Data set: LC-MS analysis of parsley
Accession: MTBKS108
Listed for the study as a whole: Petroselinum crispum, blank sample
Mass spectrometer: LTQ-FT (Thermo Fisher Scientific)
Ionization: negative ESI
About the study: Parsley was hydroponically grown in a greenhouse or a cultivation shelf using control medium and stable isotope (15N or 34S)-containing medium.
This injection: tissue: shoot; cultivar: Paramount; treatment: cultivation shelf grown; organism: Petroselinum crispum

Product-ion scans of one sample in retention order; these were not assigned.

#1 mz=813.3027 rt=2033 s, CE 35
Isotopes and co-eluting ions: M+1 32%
50-100% at m/z 445.315.

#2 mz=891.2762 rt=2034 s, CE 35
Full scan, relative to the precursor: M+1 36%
50-100% at m/z 445.289.

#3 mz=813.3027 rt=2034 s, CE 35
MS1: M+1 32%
50-100% at m/z 445.229.
5-20% at m/z 796.542.

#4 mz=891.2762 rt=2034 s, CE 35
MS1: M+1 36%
50-100% at m/z 445.265.
20-50% at m/z 446.111.
5-20% at m/z 526.201 / 848.579 / 869.908 / 873.284.
0-5% at m/z 750.421.

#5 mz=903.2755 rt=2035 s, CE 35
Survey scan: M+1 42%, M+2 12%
50-100% at m/z 445.207.

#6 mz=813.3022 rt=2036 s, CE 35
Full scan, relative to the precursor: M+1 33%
50-100% at m/z 445.238.

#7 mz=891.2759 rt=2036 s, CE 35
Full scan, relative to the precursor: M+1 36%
50-100% at m/z 445.250.
5-20% at m/z 446.449.

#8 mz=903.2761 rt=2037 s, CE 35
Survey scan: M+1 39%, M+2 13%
50-100% at m/z 445.177.

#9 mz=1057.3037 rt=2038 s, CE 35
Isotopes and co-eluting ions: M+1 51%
50-100% at m/z 629.388 / 965.346 / 995.298.
20-50% at m/z 501.295 / 641.223 / 861.493 / 917.737.

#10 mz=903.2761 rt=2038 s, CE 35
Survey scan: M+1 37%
50-100% at m/z 445.226.

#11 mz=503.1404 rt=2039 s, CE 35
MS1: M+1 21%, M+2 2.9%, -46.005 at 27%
50-100% at m/z 337.235 / 341.229 / 457.206 / 459.427 / 461.440 / 485.196.
20-50% at m/z 158.829 / 346.745 / 347.416 / 411.141 / 413.248 / 467.316.
5-20% at m/z 206.960 / 215.109 / 219.143 / 267.148 / 272.164 / 281.320 / 289.133 / 301.174 / 307.126 / 357.200 / 358.375 / 383.356 / 398.873 / 414.489 / 416.978 / 422.318 / 435.235 / 441.194 / 444.230 / 449.257 / 468.497 / 469.490 / 471.218 / 483.235.

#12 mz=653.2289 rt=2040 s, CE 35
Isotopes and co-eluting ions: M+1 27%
50-100% at m/z 609.271.
20-50% at m/z 283.042.
5-20% at m/z 567.423.
0-5% at m/z 635.496.

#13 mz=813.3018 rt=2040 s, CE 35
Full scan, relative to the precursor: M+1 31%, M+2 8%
50-100% at m/z 445.260 / 446.347 / 771.344 / 797.379.
20-50% at m/z 439.242 / 447.079 / 480.929 / 553.279 / 691.416 / 695.321.
5-20% at m/z 273.043 / 280.108 / 425.202 / 431.445 / 441.397 / 455.388 / 586.531 / 645.360 / 682.691 / 699.338 / 745.419 / 769.422 / 778.431 / 779.574 / 785.559.
0-5% at m/z 770.144.

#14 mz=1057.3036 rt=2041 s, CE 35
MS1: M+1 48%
50-100% at m/z 611.123 / 896.709 / 922.835 / 1039.201.
20-50% at m/z 732.687 / 1016.792.
5-20% at m/z 414.469 / 1034.951 / 1038.424.

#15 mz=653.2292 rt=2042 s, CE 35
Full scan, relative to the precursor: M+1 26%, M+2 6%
50-100% at m/z 609.300.
20-50% at m/z 283.015.
5-20% at m/z 447.203.
0-5% at m/z 255.217 / 326.975 / 382.019.

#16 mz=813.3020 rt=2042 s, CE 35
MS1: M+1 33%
50-100% at m/z 797.525.
20-50% at m/z 652.375 / 753.328 / 771.508 / 779.416.
5-20% at m/z 285.235 / 365.301 / 430.039 / 445.306 / 447.206 / 449.171 / 480.303 / 505.245 / 520.318 / 521.358 / 529.568 / 545.421 / 563.243 / 639.574 / 651.321 / 682.531 / 683.600 / 699.969 / 720.622 / 798.305.
0-5% at m/z 646.791.

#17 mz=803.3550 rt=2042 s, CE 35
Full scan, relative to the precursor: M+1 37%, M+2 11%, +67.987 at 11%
50-100% at m/z 445.097 / 467.230 / 553.291.
20-50% at m/z 280.696 / 317.296 / 390.951 / 627.233 / 671.476 / 759.756 / 772.299.
5-20% at m/z 286.012 / 335.763 / 367.275 / 435.500 / 479.134 / 490.115 / 501.070 / 509.357 / 512.394 / 567.244 / 623.276 / 641.187 / 653.472 / 679.285 / 681.658 / 685.273 / 707.626 / 743.721 / 758.914 / 768.365 / 770.678 / 784.400.
0-5% at m/z 554.504 / 716.251 / 717.248.

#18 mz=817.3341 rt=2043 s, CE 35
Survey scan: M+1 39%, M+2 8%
50-100% at m/z 449.182 / 756.530 / 769.215 / 799.218.
20-50% at m/z 278.922 / 311.288 / 415.466 / 531.337 / 545.295 / 623.451 / 691.320 / 719.531 / 754.582 / 773.385 / 798.155.
5-20% at m/z 287.241 / 294.943 / 295.902 / 299.297 / 315.268 / 325.124 / 359.349 / 405.450 / 448.336 / 523.437 / 620.130 / 635.128 / 655.415 / 741.288 / 755.629 / 787.782.
0-5% at m/z 476.387 / 643.402 / 693.369.

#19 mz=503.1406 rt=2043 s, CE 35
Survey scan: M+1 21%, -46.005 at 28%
50-100% at m/z 467.286 / 484.994.
20-50% at m/z 171.082 / 191.152 / 281.300 / 297.161 / 341.178 / 383.278 / 411.282 / 417.283 / 423.381 / 441.372 / 443.277 / 457.335 / 458.962 / 461.032 / 488.579.
5-20% at m/z 179.097 / 197.112 / 206.204 / 225.121 / 233.174 / 236.977 / 305.046 / 333.237 / 357.197 / 359.051 / 371.428 / 385.433 / 395.066 / 413.317 / 431.447 / 445.255 / 456.481 / 473.447 / 483.588.

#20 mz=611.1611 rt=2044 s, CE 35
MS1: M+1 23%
50-100% at m/z 371.106 / 491.193.
20-50% at m/z 401.191.
5-20% at m/z 329.198 / 431.258 / 449.294 / 473.157 / 503.238 / 521.236 / 593.167.
0-5% at m/z 209.001 / 239.070.

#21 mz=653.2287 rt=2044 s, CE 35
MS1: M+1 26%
50-100% at m/z 609.156.
20-50% at m/z 283.082.
5-20% at m/z 635.431.
0-5% at m/z 491.403 / 535.042.

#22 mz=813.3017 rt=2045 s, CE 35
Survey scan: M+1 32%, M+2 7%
50-100% at m/z 445.307 / 797.616.
20-50% at m/z 285.271 / 447.323 / 529.411 / 571.690 / 635.423 / 653.356 / 681.233 / 682.376 / 753.397.
5-20% at m/z 365.161 / 369.878 / 432.977 / 458.538 / 489.064 / 544.318 / 564.050 / 630.291 / 651.159 / 700.686 / 758.497 / 770.951 / 779.561 / 795.786 / 798.304.

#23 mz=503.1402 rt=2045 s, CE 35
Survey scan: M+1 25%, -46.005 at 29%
50-100% at m/z 341.278 / 411.330 / 467.281 / 485.247.
20-50% at m/z 165.151 / 173.157 / 277.164 / 321.313 / 323.091 / 327.091 / 382.993 / 443.332 / 460.808 / 472.280.
5-20% at m/z 175.102 / 216.907 / 227.056 / 231.229 / 252.770 / 281.173 / 298.336 / 318.988 / 320.050 / 365.305 / 391.239 / 409.140 / 413.107 / 423.278 / 424.951 / 428.175 / 431.047 / 445.662 / 457.304 / 458.365 / 461.446 / 468.421.

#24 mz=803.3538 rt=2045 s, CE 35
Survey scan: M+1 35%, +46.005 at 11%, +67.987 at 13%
50-100% at m/z 273.265 / 434.958 / 623.180 / 772.689 / 785.311.
20-50% at m/z 357.368 / 376.143 / 391.334 / 445.003 / 449.005 / 479.375 / 519.717 / 609.360 / 616.325 / 637.885 / 717.470 / 743.648 / 759.474 / 771.256.
5-20% at m/z 285.175 / 295.231 / 317.765 / 344.260 / 467.387 / 499.062 / 503.355 / 548.423 / 553.429 / 569.080 / 654.402 / 655.305 / 680.510 / 697.277 / 757.272 / 784.691.

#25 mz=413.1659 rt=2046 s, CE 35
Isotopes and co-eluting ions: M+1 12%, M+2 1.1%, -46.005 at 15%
50-100% at m/z 367.212.

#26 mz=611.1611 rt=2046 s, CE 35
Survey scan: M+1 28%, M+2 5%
50-100% at m/z 371.114 / 401.211 / 491.110.
20-50% at m/z 431.126.
5-20% at m/z 209.040 / 329.240 / 449.230 / 473.189 / 503.154 / 521.146 / 593.304.
0-5% at m/z 239.173.

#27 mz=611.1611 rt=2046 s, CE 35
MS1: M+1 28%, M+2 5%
50-100% at m/z 491.122.
20-50% at m/z 371.091 / 372.054 / 401.128 / 431.163 / 492.171.
5-20% at m/z 209.038 / 402.241 / 432.294 / 449.285 / 473.144 / 474.131 / 503.132 / 504.273 / 521.181 / 522.189 / 593.188 / 594.244.
0-5% at m/z 239.118 / 329.202.

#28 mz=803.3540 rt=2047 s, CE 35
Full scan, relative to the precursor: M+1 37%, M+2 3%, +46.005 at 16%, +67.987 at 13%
50-100% at m/z 391.155 / 445.277 / 467.236.
20-50% at m/z 285.151 / 434.996 / 479.245 / 553.682 / 641.309 / 674.590 / 755.331 / 757.448 / 784.837.
5-20% at m/z 255.210 / 259.186 / 323.140 / 345.159 / 355.137 / 471.259 / 552.937 / 627.206 / 632.934 / 637.217 / 687.281 / 695.039 / 712.144 / 732.642 / 767.712.

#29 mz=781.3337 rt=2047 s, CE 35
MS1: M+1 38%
50-100% at m/z 335.184 / 437.319 / 445.336 / 511.577 / 649.192 / 736.466 / 751.144 / 761.402 / 764.261.
20-50% at m/z 285.093 / 344.913 / 411.136 / 587.592 / 609.605 / 659.752 / 661.570.
5-20% at m/z 541.416 / 737.630.

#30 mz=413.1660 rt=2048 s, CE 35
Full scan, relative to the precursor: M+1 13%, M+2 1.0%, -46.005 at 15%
50-100% at m/z 367.235.

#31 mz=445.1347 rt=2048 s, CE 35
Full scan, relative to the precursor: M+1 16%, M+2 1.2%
50-100% at m/z 385.275 / 427.226.
20-50% at m/z 161.035 / 175.022 / 269.072.
5-20% at m/z 142.838 / 156.934 / 217.217 / 251.133 / 327.264 / 337.142 / 383.308 / 409.276.
0-5% at m/z 129.131 / 137.073 / 191.152 / 330.077.

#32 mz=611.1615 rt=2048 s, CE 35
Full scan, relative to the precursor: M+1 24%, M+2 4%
50-100% at m/z 371.096 / 401.162 / 491.153.
20-50% at m/z 593.290.
5-20% at m/z 209.012 / 329.168 / 431.163 / 449.115 / 473.317 / 503.165 / 521.231.
0-5% at m/z 239.103 / 269.090.

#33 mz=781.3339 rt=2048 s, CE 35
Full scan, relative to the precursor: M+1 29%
50-100% at m/z 545.251 / 623.345 / 763.254.
20-50% at m/z 295.064 / 357.250 / 555.499 / 601.464 / 646.462 / 649.283 / 720.933 / 737.450 / 761.450.
5-20% at m/z 454.413 / 538.731 / 583.006 / 605.175.

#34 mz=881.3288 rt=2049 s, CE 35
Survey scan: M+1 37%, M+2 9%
50-100% at m/z 445.225 / 480.256 / 574.364 / 837.653 / 850.439.
20-50% at m/z 450.409 / 499.590 / 599.310 / 626.578 / 652.929 / 735.425 / 749.438 / 863.515.
5-20% at m/z 361.024 / 397.065 / 513.889 / 632.120 / 719.298 / 728.417 / 732.151 / 794.309.

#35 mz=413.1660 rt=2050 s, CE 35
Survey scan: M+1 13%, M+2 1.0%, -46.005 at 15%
50-100% at m/z 367.258.

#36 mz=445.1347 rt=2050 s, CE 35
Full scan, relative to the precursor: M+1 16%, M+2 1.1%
50-100% at m/z 269.101 / 385.255 / 427.181.
20-50% at m/z 161.111 / 174.975.
5-20% at m/z 156.981 / 309.207 / 327.239 / 383.284 / 409.199.

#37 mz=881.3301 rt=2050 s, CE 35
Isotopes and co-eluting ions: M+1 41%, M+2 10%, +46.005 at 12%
50-100% at m/z 306.187 / 327.060 / 513.182 / 705.468 / 733.553.
20-50% at m/z 319.208 / 435.258 / 445.430 / 455.306 / 510.790 / 631.530 / 646.892 / 752.071 / 809.530.

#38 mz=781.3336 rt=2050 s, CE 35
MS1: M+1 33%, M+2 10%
50-100% at m/z 319.138 / 407.341 / 603.406 / 619.170 / 650.168 / 761.327.
20-50% at m/z 495.159 / 515.216 / 737.231.
5-20% at m/z 701.361.

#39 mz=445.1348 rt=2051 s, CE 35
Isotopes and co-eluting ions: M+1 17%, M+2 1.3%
50-100% at m/z 385.155 / 427.127.
20-50% at m/z 161.011 / 174.986 / 269.168 / 383.198.
5-20% at m/z 156.897 / 327.133.
0-5% at m/z 128.840 / 144.885 / 173.074.

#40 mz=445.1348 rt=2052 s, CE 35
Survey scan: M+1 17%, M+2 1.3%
50-100% at m/z 269.068 / 385.068 / 427.209.
20-50% at m/z 160.977 / 174.936 / 383.285 / 428.332.
5-20% at m/z 157.022 / 270.106 / 327.204 / 386.190 / 409.265.
0-5% at m/z 337.227 / 365.290.
